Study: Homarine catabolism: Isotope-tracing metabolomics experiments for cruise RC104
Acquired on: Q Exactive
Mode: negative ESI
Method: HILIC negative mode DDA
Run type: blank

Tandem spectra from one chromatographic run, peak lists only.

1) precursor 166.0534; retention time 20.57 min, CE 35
        m/e  Relative %
     67.029           3
     74.993           4
     79.956          46
     81.045           6
     82.040           4
     97.039           8
    123.055           3
    124.051           9
    139.050           3
    166.054         100

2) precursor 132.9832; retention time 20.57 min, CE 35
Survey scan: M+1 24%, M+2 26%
        m/e  Relative %
     65.013           3
     67.029           1
     74.993           8
     82.040           1
     91.029           4
     92.024           1
     93.000           3
    105.044           1
    106.040           3
    132.983         100

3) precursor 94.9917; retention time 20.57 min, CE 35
        m/e  Relative %
     58.971           1
     68.013           2
     76.969         100
     78.918           1
     94.992          65

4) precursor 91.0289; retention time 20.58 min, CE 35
        m/e  Relative %
     50.002          19
     59.966           3
     63.959           2
     64.018           6
     65.013           2
     66.990           2
     74.990          28
     91.029         100

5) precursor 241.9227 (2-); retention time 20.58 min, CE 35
        m/e  Relative %
     74.993          80
     75.993          16
    215.944          41
    216.444          27
    222.121          21
    228.933          86
    228.944          32
    229.434          31
    241.923         100
    250.939          26

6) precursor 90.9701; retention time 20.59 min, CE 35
        m/e  Relative %
     50.002           7
     56.986           1
     64.018           1
     74.990          10
     90.970         100

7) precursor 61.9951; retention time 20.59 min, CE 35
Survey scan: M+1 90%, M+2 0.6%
        m/e  Relative %
     60.992           1
     61.987         100
     61.995          48

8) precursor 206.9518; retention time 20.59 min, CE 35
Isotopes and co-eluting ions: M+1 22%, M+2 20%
        m/e  Relative %
     74.993           1
    132.983           7
    148.961           1
    188.941           1
    206.952         100

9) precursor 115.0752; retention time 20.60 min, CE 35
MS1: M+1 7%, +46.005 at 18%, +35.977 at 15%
        m/e  Relative %
     50.035           4
     64.018           4
     67.053           4
     71.013           8
     71.049          18
     73.040          28
     74.993          46
     89.013          11
    115.075         100

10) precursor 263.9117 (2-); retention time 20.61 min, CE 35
        m/e  Relative %
    215.937          56
    217.146          50
    224.942          75
    237.920          30
    237.933         100
    250.909          39
    250.923          70
    259.428          34
    259.927          48
    263.912          33

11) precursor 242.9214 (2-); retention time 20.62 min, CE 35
        m/e  Relative %
     74.993          47
    207.948          48
    208.449          30
    216.444          25
    216.926          22
    229.434          29
    229.932          58
    229.944          31
    230.433          28
    242.922         100

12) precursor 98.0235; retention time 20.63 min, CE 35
        m/e  Relative %
     66.008           2
     66.966           2
     70.029           4
     72.924           2
     80.013           3
     98.024         100

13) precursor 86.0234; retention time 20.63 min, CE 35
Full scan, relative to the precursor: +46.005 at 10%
        m/e  Relative %
     58.903           5
     60.311           4
     66.628           4
     69.452           5
     70.635           4
     72.470           4
     72.528           4
     79.288           5
     80.708           5
     86.024         100

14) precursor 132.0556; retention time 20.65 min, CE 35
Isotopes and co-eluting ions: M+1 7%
        m/e  Relative %
     50.002           5
     64.018           8
     65.013          17
     67.029          62
     74.993          10
     81.045          21
     90.034           4
     91.029         100
    105.045          34
    132.056          98

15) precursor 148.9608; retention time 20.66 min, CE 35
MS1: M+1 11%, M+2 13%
        m/e  Relative %
     65.997           1
     74.993          57
     75.993           1
     81.045           1
     90.970           1
    106.040           4
    107.024           1
    121.051           1
    122.035           1
    148.961         100

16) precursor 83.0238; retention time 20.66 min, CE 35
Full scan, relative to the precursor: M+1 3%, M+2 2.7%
        m/e  Relative %
     65.013           2
     65.997           1
     68.000           1
     83.024         100

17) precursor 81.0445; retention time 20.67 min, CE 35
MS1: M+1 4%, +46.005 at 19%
        m/e  Relative %
     59.086           1
     63.949           1
     64.018           4
     65.013          15
     77.086           1
     81.045         100

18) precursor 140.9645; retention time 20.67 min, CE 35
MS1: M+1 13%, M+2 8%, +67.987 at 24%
        m/e  Relative %
     63.961           5
     74.993         100
     75.993           2
     93.033           1
     97.040           1
     99.055           3
    114.009           1
    140.965           2

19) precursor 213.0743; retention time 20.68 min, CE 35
        m/e  Relative %
     63.961          10
     64.969          20
     92.049           3
     93.053           3
    136.043           3
    141.001           3
    142.004           5
    147.100           8
    149.116          12
    213.078         100

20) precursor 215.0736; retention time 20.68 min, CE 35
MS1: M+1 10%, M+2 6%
        m/e  Relative %
     65.957          10
     66.965          21
    142.997           4
    144.000           5
    144.008           5
    147.100           8
    148.961          22
    149.116          13
    174.941           5
    215.074         100

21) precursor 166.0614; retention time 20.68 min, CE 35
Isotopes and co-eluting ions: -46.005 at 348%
        m/e  Relative %
     67.029           9
     74.993           8
     79.956         100
     80.964           7
     81.045          11
     82.040          10
     97.039          14
    109.040           8
    124.050          27
    125.034           9

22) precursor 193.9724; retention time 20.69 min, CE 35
        m/e  Relative %
     61.987           3
     74.992           2
     75.931           2
     97.027           2
    105.954           2
    118.129           2
    137.005           2
    167.036           2
    191.975           2
    193.973         100

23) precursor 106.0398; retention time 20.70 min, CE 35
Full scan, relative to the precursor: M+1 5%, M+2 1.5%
        m/e  Relative %
     64.018          11
     65.013          14
     79.029           1
    106.040         100

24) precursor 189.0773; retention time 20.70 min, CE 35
        m/e  Relative %
     65.013           8
     74.993          21
     90.970           7
    106.040           9
    132.983          12
    147.067           8
    148.051           8
    148.961         100
    174.940           9
    189.078          10

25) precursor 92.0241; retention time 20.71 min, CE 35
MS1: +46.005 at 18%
        m/e  Relative %
     50.002           9
     51.006           4
     64.018           1
     65.013         100
     65.997           1
     92.024          63

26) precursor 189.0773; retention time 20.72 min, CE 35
        m/e  Relative %
     74.993          17
     76.990          10
     81.045           9
     90.970          38
    108.056          11
    132.983          27
    134.981          12
    150.958          44
    164.939         100
    172.964          12

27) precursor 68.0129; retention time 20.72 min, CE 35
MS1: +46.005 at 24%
        m/e  Relative %
     50.002          36
     65.997           3
     68.013         100

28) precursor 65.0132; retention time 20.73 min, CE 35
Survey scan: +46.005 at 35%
        m/e  Relative %
     64.005           2
     65.013         100

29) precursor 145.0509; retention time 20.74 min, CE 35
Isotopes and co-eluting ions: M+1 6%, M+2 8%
        m/e  Relative %
     59.998           2
     64.018           4
     65.013           7
     69.885           2
     77.013           8
     90.009           4
    104.024           3
    105.032           3
    118.040         100
    145.051          47

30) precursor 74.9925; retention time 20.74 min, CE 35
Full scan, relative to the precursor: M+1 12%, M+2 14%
        m/e  Relative %
     74.993         100

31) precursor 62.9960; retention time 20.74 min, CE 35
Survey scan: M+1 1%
        m/e  Relative %
     60.992           1
     62.996         100

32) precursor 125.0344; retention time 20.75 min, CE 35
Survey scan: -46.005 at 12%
        m/e  Relative %
     58.029          23
     65.997          66
     67.029          67
     68.013          24
     82.028          21
     82.040          22
     84.008          28
     97.039          32
     98.860          21
    125.035         100

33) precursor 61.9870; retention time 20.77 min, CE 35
        m/e  Relative %
     60.992           1
     61.987         100
     61.995          48

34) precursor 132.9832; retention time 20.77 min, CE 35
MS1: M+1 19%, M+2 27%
        m/e  Relative %
     65.013           2
     67.029           1
     74.993           8
     82.040           1
     91.029           3
     92.024           1
     92.032           1
     93.000           3
    106.040           2
    132.983         100

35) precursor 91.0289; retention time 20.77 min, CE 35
        m/e  Relative %
     50.002          23
     64.018           5
     74.990          32
     91.029         100

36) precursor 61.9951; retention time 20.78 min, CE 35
        m/e  Relative %
     60.992           1
     61.987         100
     61.995          48

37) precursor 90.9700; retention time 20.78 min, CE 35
        m/e  Relative %
     50.002           8
     64.018           2
     65.013           1
     66.987           1
     69.891           1
     69.950           1
     73.036           1
     73.042           1
     74.990          10
     90.970         100

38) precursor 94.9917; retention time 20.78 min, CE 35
        m/e  Relative %
     58.971           1
     68.013           2
     76.969         100
     78.918           1
     94.992          67

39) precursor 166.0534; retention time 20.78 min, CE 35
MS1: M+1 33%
        m/e  Relative %
     65.013           4
     74.993           5
     79.956          44
     81.045           6
     82.040          10
     97.039          10
    123.055           4
    124.051          12
    139.050           5
    166.054         100

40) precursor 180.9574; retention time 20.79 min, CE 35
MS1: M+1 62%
        m/e  Relative %
     67.067           2
     74.993         100
     82.040           2
    138.067           2
    140.965          40
    141.965           2
    150.958           2
    154.040           3
    158.975          15
    180.957           4

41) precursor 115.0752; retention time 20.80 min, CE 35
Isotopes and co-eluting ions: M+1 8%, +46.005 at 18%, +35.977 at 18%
        m/e  Relative %
     64.018           5
     65.013           4
     71.012           5
     71.049          17
     73.040          26
     74.993          42
     80.056           4
     89.013           8
     90.964           4
    115.075         100

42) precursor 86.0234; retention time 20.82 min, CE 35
        m/e  Relative %
     61.742           4
     63.443           5
     67.430           5
     70.917           4
     76.730           4
     86.024         100

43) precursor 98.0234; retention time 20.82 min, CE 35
        m/e  Relative %
     58.900           2
     63.898           2
     63.945           2
     66.009           4
     68.013           3
     70.029           5
     80.013           2
     80.024           4
     94.004           2
     98.024         100

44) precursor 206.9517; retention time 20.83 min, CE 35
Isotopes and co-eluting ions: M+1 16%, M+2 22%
        m/e  Relative %
     74.993           1
    132.983           6
    206.952         100

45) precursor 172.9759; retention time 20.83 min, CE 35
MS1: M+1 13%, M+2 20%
        m/e  Relative %
     65.013           5
     74.993          45
     90.970          13
    119.024           5
    132.056          10
    132.983         100
    146.035          10
    154.947           4
    154.959          19
    172.976          83

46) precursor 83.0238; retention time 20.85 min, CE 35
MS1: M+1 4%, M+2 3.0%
        m/e  Relative %
     65.013           2
     83.024         100

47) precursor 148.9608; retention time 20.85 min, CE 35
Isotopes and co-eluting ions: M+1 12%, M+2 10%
        m/e  Relative %
     65.013           1
     65.997           1
     74.993          58
     75.993           1
     81.045           1
     90.970           1
    106.040           5
    107.024           1
    122.035           1
    148.961         100

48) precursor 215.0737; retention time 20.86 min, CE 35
        m/e  Relative %
     65.957          11
     66.965          21
     93.053           4
    144.000           5
    144.008           4
    147.100           7
    148.961          20
    149.116          13
    174.941           6
    215.074         100

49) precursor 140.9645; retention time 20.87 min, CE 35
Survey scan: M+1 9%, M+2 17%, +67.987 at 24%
        m/e  Relative %
     63.961           5
     74.993         100
     75.993           1
     99.055           2
    114.009           2
    140.965           1

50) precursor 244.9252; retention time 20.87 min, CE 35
        m/e  Relative %
     74.993         100
     75.993          14
    194.965          19
    209.947          18
    216.016         100
    218.945          20
    227.951          28
    231.935          15
    240.920          18
    240.941          61

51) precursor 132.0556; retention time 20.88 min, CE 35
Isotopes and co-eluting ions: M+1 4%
        m/e  Relative %
     50.002           4
     64.018           5
     65.013          17
     67.029          64
     74.993          10
     81.045          22
     91.029         100
     93.000           3
    105.045          33
    132.056          95

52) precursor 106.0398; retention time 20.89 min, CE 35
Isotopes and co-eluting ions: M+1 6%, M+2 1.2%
        m/e  Relative %
     64.018          10
     65.013          14
     68.007           1
     79.029           1
     84.056           1
    106.040         100

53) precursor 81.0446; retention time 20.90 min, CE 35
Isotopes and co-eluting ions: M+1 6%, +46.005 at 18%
        m/e  Relative %
     51.078           1
     64.018           5
     65.013          18
     70.064           1
     78.958           1
     81.045         100

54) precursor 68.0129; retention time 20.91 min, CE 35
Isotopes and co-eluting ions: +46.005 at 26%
        m/e  Relative %
     50.002          37
     65.997           3
     68.013         100

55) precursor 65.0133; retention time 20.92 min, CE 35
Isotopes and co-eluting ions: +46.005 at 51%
        m/e  Relative %
     64.005           2
     65.013         100

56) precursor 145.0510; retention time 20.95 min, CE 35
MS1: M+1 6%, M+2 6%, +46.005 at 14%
        m/e  Relative %
     64.018           3
     65.013           6
     77.013           9
     90.008           3
    101.060           3
    104.024           3
    105.032           4
    108.970           2
    118.040         100
    145.051          40

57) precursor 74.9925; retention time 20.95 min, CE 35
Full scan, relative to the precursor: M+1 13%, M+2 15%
        m/e  Relative %
     74.993         100

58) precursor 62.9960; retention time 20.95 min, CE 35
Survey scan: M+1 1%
        m/e  Relative %
     62.996         100

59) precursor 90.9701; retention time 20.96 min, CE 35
        m/e  Relative %
     50.002          11
     64.018           1
     69.027           1
     74.989          11
     84.897           1
     90.970         100

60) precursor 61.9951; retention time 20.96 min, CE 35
        m/e  Relative %
     60.992           1
     61.987         100
     61.995          48

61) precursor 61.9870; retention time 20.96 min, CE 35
        m/e  Relative %
     60.992           1
     61.987         100
     61.995          46

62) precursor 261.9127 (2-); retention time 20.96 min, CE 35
        m/e  Relative %
     74.993          28
    217.671          27
    224.943          18
    235.933          29
    244.940          28
    257.929         100
    258.430          31
    261.913          64
    270.919          30
    271.420          20

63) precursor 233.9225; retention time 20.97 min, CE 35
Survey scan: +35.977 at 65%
        m/e  Relative %
     60.992          19
     74.993         100
     76.990          27
    193.973          75
    202.985          19
    207.953          58
    210.052          22
    220.916          21
    220.944          27
    233.923          70

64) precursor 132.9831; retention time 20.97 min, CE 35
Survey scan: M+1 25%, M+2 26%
        m/e  Relative %
     65.013           3
     67.029           1
     74.993           8
     82.040           1
     91.029           3
     92.032           1
     93.000           3
    106.040           2
    132.983         100

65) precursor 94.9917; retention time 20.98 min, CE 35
        m/e  Relative %
     58.971           1
     68.013           3
     76.969         100
     78.918           2
     94.992          68

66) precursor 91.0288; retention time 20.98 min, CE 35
        m/e  Relative %
     50.002          18
     59.966           4
     62.025           2
     62.922           2
     64.018           3
     74.990          32
     91.029         100

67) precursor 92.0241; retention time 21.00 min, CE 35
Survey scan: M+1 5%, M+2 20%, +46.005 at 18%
        m/e  Relative %
     50.002           8
     51.006           1
     64.018           2
     65.013         100
     75.989           2
     92.024          62

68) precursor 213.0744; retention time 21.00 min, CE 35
        m/e  Relative %
     63.961          10
     64.969          21
     92.049           3
     93.053           3
    136.043           3
    141.001           4
    142.004           4
    147.100           8
    149.116          11
    213.078         100

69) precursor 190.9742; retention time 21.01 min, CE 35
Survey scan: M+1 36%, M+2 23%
        m/e  Relative %
     74.993           1
     76.990           1
     90.970           2
    108.055           1
    132.983           2
    150.959           2
    164.939           4
    172.964           1
    190.974         100

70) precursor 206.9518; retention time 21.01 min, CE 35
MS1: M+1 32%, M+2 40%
        m/e  Relative %
     74.993           1
    132.983           6
    188.941           1
    206.952         100

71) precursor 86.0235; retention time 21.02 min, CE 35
        m/e  Relative %
     52.824           3
     60.233           4
     61.665           4
     63.739           4
     72.392           4
     75.672           4
     76.909           4
     78.698           4
     81.338           5
     86.024         100

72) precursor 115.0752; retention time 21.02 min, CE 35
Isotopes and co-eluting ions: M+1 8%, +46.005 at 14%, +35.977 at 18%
        m/e  Relative %
     52.947           4
     59.013           5
     71.049          17
     73.040          29
     73.949           4
     74.993          49
     89.013          10
    103.119           4
    115.075         100

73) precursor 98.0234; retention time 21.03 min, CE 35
        m/e  Relative %
     66.009           6
     70.029           2
     80.024           3
     98.024         100

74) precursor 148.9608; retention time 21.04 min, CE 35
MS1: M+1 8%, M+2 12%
        m/e  Relative %
     65.013           1
     65.997           2
     74.993          58
     75.993           2
     90.970           1
    106.040           3
    107.024           1
    121.051           1
    122.035           1
    148.961         100

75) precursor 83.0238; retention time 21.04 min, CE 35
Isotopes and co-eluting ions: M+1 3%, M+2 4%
        m/e  Relative %
     65.013           2
     65.997           1
     68.000           1
     83.024         100

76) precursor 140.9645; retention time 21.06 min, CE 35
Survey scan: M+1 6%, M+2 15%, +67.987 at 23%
        m/e  Relative %
     63.961           4
     65.937           1
     72.965           1
     74.993         100
     75.993           2
     93.033           1
     99.055           2
    140.965           2

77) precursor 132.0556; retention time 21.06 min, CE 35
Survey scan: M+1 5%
        m/e  Relative %
     50.002           4
     64.018           8
     65.013          15
     67.029          68
     74.993          13
     81.045          20
     91.029         100
    105.045          34
    106.040           4
    132.056          95

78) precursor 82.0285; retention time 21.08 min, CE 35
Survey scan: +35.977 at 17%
        m/e  Relative %
     55.018           2
     64.018           6
     65.997           9
     66.009           5
     82.029         100

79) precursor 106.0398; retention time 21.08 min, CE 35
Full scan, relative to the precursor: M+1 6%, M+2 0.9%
        m/e  Relative %
     64.018          12
     65.013          16
     79.029           1
     96.089           1
    106.040         100

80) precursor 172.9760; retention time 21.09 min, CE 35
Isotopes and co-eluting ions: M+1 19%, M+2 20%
        m/e  Relative %
     65.013           5
     74.993          48
     90.970          11
    119.024           6
    132.056          12
    132.983         100
    146.035           9
    154.947           7
    154.959          24
    172.976          92

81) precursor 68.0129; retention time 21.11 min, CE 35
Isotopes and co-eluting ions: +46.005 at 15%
        m/e  Relative %
     50.002          36
     65.997           3
     68.013         100

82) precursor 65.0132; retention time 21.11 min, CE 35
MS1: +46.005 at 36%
        m/e  Relative %
     64.005           2
     65.013         100

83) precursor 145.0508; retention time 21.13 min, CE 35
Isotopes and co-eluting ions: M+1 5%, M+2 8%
        m/e  Relative %
     64.018           5
     65.013           8
     69.959           2
     77.013          10
     91.029           3
    104.024           3
    105.032           4
    118.040         100
    119.024           4
    145.051          44

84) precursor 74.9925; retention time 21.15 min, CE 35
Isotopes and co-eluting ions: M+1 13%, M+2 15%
        m/e  Relative %
     74.993         100

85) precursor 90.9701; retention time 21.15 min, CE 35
        m/e  Relative %
     50.002          12
     64.005           1
     64.018           2
     65.013           2
     74.990          11
     90.970         100

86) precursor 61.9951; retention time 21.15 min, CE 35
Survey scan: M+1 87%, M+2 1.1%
        m/e  Relative %
     60.992           1
     61.987         100
     61.995          47

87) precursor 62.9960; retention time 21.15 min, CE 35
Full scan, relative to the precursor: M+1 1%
        m/e  Relative %
     60.992           1
     62.996         100

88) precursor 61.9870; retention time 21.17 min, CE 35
        m/e  Relative %
     60.992           1
     61.987         100
     61.995          48

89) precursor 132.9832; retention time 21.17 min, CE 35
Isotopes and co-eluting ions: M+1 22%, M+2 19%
        m/e  Relative %
     65.013           4
     67.029           1
     74.993           8
     82.040           1
     91.029           4
     92.024           1
     93.000           3
    105.045           1
    106.040           3
    132.983         100

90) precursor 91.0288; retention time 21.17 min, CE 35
        m/e  Relative %
     50.002          21
     54.937           1
     59.966           2
     64.018           4
     66.916           2
     72.934           2
     74.990          23
     77.064           2
     82.937           2
     91.029         100

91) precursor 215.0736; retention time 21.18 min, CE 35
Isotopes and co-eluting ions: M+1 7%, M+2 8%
        m/e  Relative %
     65.957          11
     66.965          23
     93.053           4
    142.996           4
    144.000           6
    144.008           4
    147.100           8
    148.961          18
    149.116          14
    215.074         100

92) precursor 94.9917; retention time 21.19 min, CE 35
        m/e  Relative %
     58.971           1
     68.013           3
     76.969         100
     78.918           1
     94.992          68

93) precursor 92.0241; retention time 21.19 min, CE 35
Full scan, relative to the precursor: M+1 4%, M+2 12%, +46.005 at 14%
        m/e  Relative %
     50.002           7
     51.006           2
     64.005           2
     64.018           2
     65.013         100
     75.989           2
     92.024          63

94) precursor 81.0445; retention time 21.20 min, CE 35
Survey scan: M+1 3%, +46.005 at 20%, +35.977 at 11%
        m/e  Relative %
     58.965           1
     64.018           4
     65.013          16
     81.045         100

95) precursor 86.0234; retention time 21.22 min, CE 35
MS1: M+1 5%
        m/e  Relative %
     52.831           3
     53.883           3
     66.522           4
     68.013           4
     69.398           4
     72.425           4
     72.434           3
     72.548           3
     75.734           3
     86.024         100

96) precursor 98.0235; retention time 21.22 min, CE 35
        m/e  Relative %
     66.009           4
     70.029           2
     79.058           2
     80.013           2
     80.024           4
     98.024         100

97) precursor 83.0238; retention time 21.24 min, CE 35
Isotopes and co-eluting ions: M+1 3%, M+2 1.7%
        m/e  Relative %
     65.013           2
     65.997           1
     68.000           1
     83.024         100

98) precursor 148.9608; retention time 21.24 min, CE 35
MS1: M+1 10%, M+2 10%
        m/e  Relative %
     65.013           1
     65.997           1
     74.993          59
     75.993           2
     81.044           1
     90.970           1
    106.040           5
    107.024           1
    122.035           1
    148.961         100

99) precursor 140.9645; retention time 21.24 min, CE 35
        m/e  Relative %
     63.961           6
     74.993         100
     75.993           2
     93.033           2
     99.019           2
     99.055           2
    111.019           1
    114.009           3
    140.965           2

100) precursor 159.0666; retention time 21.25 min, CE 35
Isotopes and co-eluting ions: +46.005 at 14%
        m/e  Relative %
     65.013          50
     74.993          54
     78.918          79
     91.029          16
     93.053          14
    106.040         100
    118.040          27
    119.048          24
    132.056          55
    159.067          73

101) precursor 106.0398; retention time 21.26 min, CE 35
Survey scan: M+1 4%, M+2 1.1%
        m/e  Relative %
     64.018          10
     65.013          16
     79.029           1
    106.040         100

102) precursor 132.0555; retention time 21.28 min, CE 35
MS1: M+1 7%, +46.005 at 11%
        m/e  Relative %
     58.029           4
     64.018           6
     65.013          14
     67.029          65
     74.993          10
     81.045          19
     90.034           3
     91.029         100
    105.045          30
    132.056          84

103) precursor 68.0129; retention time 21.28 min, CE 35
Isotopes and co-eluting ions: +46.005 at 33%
        m/e  Relative %
     50.002          37
     65.997           3
     68.013         100

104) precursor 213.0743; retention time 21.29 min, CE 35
        m/e  Relative %
     63.961           9
     64.969          20
     92.049           3
     93.053           3
    136.043           3
    141.001           3
    142.004           5
    147.100           7
    149.116          12
    213.078         100

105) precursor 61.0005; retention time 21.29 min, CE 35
        m/e  Relative %
     60.992         100

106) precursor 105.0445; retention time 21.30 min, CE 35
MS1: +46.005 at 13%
        m/e  Relative %
     64.018          23
     65.013           4
     73.004           1
     76.990           1
     78.034           2
    102.922           1
    105.045         100

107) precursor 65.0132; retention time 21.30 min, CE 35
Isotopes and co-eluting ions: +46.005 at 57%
        m/e  Relative %
     64.005           2
     65.013         100

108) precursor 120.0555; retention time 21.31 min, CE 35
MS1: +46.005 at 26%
        m/e  Relative %
     65.013           5
     65.997           2
     79.029           4
     91.029           1
     93.008           2
     93.045           1
     94.992           7
    105.032           2
    118.040           1
    120.056         100

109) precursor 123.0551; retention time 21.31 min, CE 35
        m/e  Relative %
     58.029          14
     64.018          11
     65.013          26
     66.009           8
     81.045         100
     82.029          34
     82.040          11
     95.060           8
     96.044           9
    123.055         100

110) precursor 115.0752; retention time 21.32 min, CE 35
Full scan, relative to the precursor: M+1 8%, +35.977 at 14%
        m/e  Relative %
     58.029           7
     59.013           5
     64.018           6
     71.012           4
     71.049          17
     73.040          30
     74.993          47
     89.013           7
     97.028           5
    115.075         100

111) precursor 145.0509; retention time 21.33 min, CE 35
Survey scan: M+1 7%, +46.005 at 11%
        m/e  Relative %
     64.018           5
     65.013           8
     77.013          12
     79.095           3
     91.029           2
     92.024           2
    104.024           3
    105.032           3
    118.040         100
    145.051          52

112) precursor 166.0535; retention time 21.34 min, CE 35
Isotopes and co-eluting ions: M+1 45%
        m/e  Relative %
     74.993           5
     79.956          51
     81.045           7
     82.040           9
     97.040          10
    123.055           5
    124.051          17
    125.035           5
    139.051           7
    166.054         100

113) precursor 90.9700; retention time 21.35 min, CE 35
        m/e  Relative %
     50.002           9
     62.034           1
     64.018           2
     74.990          11
     86.077           1
     90.970         100

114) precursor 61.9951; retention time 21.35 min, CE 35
        m/e  Relative %
     60.992           1
     61.987         100
     61.995          48

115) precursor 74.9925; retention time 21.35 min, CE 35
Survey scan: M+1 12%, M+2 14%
        m/e  Relative %
     59.966           1
     74.993         100

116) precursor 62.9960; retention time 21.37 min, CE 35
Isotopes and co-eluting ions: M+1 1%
        m/e  Relative %
     60.992           1
     62.996         100

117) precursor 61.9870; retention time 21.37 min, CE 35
        m/e  Relative %
     60.992           1
     61.987         100
     61.995          50

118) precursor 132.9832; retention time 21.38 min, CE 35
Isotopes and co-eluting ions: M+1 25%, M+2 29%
        m/e  Relative %
     65.013           3
     67.029           1
     74.993           9
     82.040           2
     91.029           4
     92.024           1
     92.032           1
     93.000           3
    106.040           4
    132.983         100
